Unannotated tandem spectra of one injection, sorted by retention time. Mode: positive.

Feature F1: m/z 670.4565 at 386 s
strong (>30%): 670.456
medium (5-30%): 519.258
weak (<5%): 195.070 214.950 242.829 520.257 640.430 640.934 668.344

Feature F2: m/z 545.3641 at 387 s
strong (>30%): 545.363
weak (<5%): 104.965 123.092 128.928 172.957 176.045 214.949 228.967 266.877 472.409

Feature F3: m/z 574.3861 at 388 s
strong (>30%): 574.385
weak (<5%): 128.927 184.867 186.977 214.953 254.967 294.854 326.044 519.259 572.032

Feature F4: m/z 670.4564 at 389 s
strong (>30%): 670.454
medium (5-30%): 195.068 228.968 519.263 520.260
weak (<5%): 181.062 186.974 214.947 230.925 256.939

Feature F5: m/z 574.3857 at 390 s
strong (>30%): 574.385
weak (<5%): 157.099 184.869 186.975 214.952 228.968 286.970 308.864 553.365 572.034

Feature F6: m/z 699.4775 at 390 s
strong (>30%): 699.478
weak (<5%): 200.932 669.434

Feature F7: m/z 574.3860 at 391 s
strong (>30%): 574.385
weak (<5%): 128.930 176.043 184.869 240.952 266.877 500.441 553.364 553.865 572.026

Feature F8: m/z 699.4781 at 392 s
strong (>30%): 699.477
weak (<5%): 104.964 175.110 186.981 214.948 254.965 634.145 669.440

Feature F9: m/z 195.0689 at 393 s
strong (>30%): 138.042
medium (5-30%): 83.029 110.044 123.017 195.069
weak (<5%): 69.010 109.013 111.028 139.045 154.051

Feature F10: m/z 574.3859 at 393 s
strong (>30%): 574.385
weak (<5%): 123.092 184.869 186.977 209.926 214.950 242.831 329.233 553.358 571.415

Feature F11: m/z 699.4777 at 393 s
strong (>30%): 699.478
weak (<5%): 186.977 214.951 228.970 329.231 541.125 633.150 634.150 635.155 669.441

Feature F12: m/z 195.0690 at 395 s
strong (>30%): 110.044 138.042 195.069
medium (5-30%): 83.029 123.017
weak (<5%): 69.011 109.014 139.045

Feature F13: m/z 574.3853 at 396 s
strong (>30%): 574.386
medium (5-30%): 571.418 572.416
weak (<5%): 104.964 123.093 186.976 214.948 294.854 329.239 519.262

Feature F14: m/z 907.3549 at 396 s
strong (>30%): 907.355
weak (<5%): 515.192

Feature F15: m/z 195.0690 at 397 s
strong (>30%): 138.042
medium (5-30%): 83.029 109.012 110.044 123.017 195.069
weak (<5%): 98.031 111.030 139.046 154.049

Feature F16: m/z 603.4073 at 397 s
strong (>30%): 603.407
medium (5-30%): 519.261
weak (<5%): 172.962 214.953 329.235 520.261 583.390 601.392 601.482 601.525

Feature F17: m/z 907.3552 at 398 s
strong (>30%): 907.354
weak (<5%): 515.193

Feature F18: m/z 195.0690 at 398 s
strong (>30%): 110.044 138.042
medium (5-30%): 83.030 123.017 195.068
weak (<5%): 109.012 111.027 139.045

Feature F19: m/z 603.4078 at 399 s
strong (>30%): 603.407
medium (5-30%): 519.258
weak (<5%): 186.978 520.262 582.378 601.424 601.474

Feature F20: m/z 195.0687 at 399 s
strong (>30%): 138.042
medium (5-30%): 83.030 110.044 123.017 139.045 195.068
weak (<5%): 69.011 98.032 109.011

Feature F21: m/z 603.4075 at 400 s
strong (>30%): 603.407
medium (5-30%): 519.259
weak (<5%): 157.102 184.869 228.969 520.263 582.384 601.460

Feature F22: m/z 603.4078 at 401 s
strong (>30%): 603.406
medium (5-30%): 519.259
weak (<5%): 172.961 228.969 266.879 520.262 582.376 582.884 601.050 601.479

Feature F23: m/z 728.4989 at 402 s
strong (>30%): 728.498
medium (5-30%): 685.437 686.441
weak (<5%): 175.112 228.967 254.967 519.258 687.448 698.975 725.450

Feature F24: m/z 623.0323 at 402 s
strong (>30%): 477.984 540.004 558.014 623.032
medium (5-30%): 331.944 393.964 413.970 415.967 455.983 475.991

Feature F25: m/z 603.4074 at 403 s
strong (>30%): 603.406
medium (5-30%): 519.260
weak (<5%): 195.070 254.968 268.985 520.267 521.260 582.383 601.437 601.510

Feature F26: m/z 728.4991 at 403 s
strong (>30%): 685.436 728.498
medium (5-30%): 686.441
weak (<5%): 90.945 214.947 228.969 254.967 519.258 591.493 687.446

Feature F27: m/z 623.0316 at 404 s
strong (>30%): 477.984 540.004 558.016 623.031
medium (5-30%): 331.945 393.964 413.971 415.965 455.983 475.989

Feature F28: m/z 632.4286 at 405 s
strong (>30%): 632.429
weak (<5%): 184.871 214.953 495.296 496.308 603.407 603.907 611.400 629.408 629.736

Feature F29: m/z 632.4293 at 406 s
strong (>30%): 632.428
weak (<5%): 157.101 214.953 611.409 629.396

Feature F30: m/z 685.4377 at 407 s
strong (>30%): 685.436
medium (5-30%): 683.464
weak (<5%): 184.870 195.079 214.950 228.964 519.257 523.470 654.439 683.788

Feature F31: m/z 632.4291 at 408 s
strong (>30%): 632.429
weak (<5%): 104.964 157.101 172.955 228.967 495.292 611.411 611.906

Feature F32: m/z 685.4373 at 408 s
strong (>30%): 685.438
medium (5-30%): 683.464
weak (<5%): 172.961 186.982 195.071 214.951 228.967 519.253 520.265 654.448

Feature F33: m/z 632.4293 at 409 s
strong (>30%): 632.428
weak (<5%): 157.101 184.867 186.975 214.950 228.967 254.970 266.875 611.399 612.407

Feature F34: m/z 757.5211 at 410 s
strong (>30%): 757.520
weak (<5%): 104.964 157.100 184.869 240.954 413.262 686.438 687.459 754.509 755.499

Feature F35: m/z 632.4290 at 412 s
strong (>30%): 632.429
weak (<5%): 104.965 172.962 176.044 184.867 195.069 214.951 611.396 629.435 629.740

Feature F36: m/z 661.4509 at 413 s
strong (>30%): 661.450
weak (<5%): 157.098 228.968 266.879 495.259 519.259 551.328 591.500 607.392 640.426

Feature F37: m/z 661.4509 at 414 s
strong (>30%): 661.450
weak (<5%): 157.099 214.955 495.261 519.258 591.496 640.931

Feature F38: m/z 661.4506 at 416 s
strong (>30%): 661.450
weak (<5%): 157.100 228.969 495.267 519.258 551.328 591.496 659.423

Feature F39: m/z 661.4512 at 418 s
strong (>30%): 661.450
weak (<5%): 157.100 184.872 228.969 495.265 496.259 551.327 591.496 640.427 659.100

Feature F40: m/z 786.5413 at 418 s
strong (>30%): 786.540
medium (5-30%): 767.780 782.534 782.790 783.041
weak (<5%): 767.529 768.032 768.275 783.288 783.539

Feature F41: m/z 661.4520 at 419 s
strong (>30%): 661.451
weak (<5%): 157.099 184.868 495.257 519.257 551.336 591.500 607.387 640.418 659.097

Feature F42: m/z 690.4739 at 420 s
strong (>30%): 690.472
medium (5-30%): 687.442
weak (<5%): 157.101 184.869 214.952 228.965 661.448 661.953 686.440 688.450

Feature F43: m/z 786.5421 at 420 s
strong (>30%): 786.542
medium (5-30%): 767.774 768.027 782.539 782.784 783.044
weak (<5%): 767.516 782.287 783.304 783.547

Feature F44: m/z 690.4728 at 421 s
strong (>30%): 690.472
medium (5-30%): 687.444
weak (<5%): 99.052 157.101 184.868 228.967 240.952 661.441 686.443 688.451

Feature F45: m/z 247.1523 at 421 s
strong (>30%): 124.061
medium (5-30%): 107.032 148.063 165.092
weak (<5%): 83.028 125.061 184.870

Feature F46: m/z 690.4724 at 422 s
strong (>30%): 690.471
medium (5-30%): 687.443
weak (<5%): 157.100 214.952 669.443 686.434 688.448

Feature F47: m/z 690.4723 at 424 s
strong (>30%): 690.471
medium (5-30%): 687.443
weak (<5%): 157.102 184.871 669.453 686.446 688.448

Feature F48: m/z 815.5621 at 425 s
strong (>30%): 815.563
medium (5-30%): 796.801 797.052 811.817
weak (<5%): 782.045 782.293 782.544 783.054 797.300 811.564

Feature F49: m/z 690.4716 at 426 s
strong (>30%): 690.472
medium (5-30%): 687.442
weak (<5%): 157.099 186.976 228.966 669.440 669.952 686.428 688.106 688.446

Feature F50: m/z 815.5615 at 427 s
strong (>30%): 815.563
medium (5-30%): 782.541 796.802 797.048 797.296 811.815
weak (<5%): 782.288 796.552 811.556 812.065

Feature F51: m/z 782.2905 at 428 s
strong (>30%): 782.286
medium (5-30%): 767.526 767.776 768.027 768.280 778.531 778.787 779.031 779.286 779.527

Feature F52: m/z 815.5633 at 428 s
strong (>30%): 815.562
medium (5-30%): 782.291 782.540 796.801 797.050 811.556 811.812
weak (<5%): 782.795 797.301 797.550

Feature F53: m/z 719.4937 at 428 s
strong (>30%): 719.493
weak (<5%): 157.099 184.872 214.954 254.964 690.478 690.976 717.154 717.482 717.821

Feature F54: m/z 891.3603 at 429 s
strong (>30%): 891.358
medium (5-30%): 415.137
weak (<5%): 416.143 499.199 519.258 816.562 888.615 889.119 889.611

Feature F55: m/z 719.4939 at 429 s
strong (>30%): 719.493
weak (<5%): 99.051 157.099 228.971 587.548 690.467 698.460 716.804 717.147 717.496

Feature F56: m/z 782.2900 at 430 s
strong (>30%): 782.289
medium (5-30%): 767.529 767.777 768.037 768.287 768.534 778.789 779.036 779.280 779.527

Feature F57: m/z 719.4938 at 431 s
strong (>30%): 719.493
weak (<5%): 99.053 157.101 186.976 214.953 254.968 716.801 717.141 717.487 717.777

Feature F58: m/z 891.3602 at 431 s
strong (>30%): 891.359
medium (5-30%): 415.136
weak (<5%): 254.968 416.140 499.192 855.841 888.611 888.846 889.104 889.599

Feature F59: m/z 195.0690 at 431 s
strong (>30%): 138.042
medium (5-30%): 83.030 109.011 110.044 123.017 195.068
weak (<5%): 69.011 70.034 111.029 139.046

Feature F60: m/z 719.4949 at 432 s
strong (>30%): 719.494
weak (<5%): 157.099 158.136 172.958 228.970 587.548 685.440 716.812 717.146 717.533

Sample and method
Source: Paenibacillus
MS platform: impact HD
Study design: Paenibacillus cultures were grown in nutrient broth or BHI medium supplemented with coffee extracts or other additives (S1, S2) at several doses. Cultures were sampled at 48 h and 96 h to see how additives change the metabolome.
Time: 48 h
Medium: Nutrient Broth
Material: bacterial culture extract
Treatment: no additive
Project: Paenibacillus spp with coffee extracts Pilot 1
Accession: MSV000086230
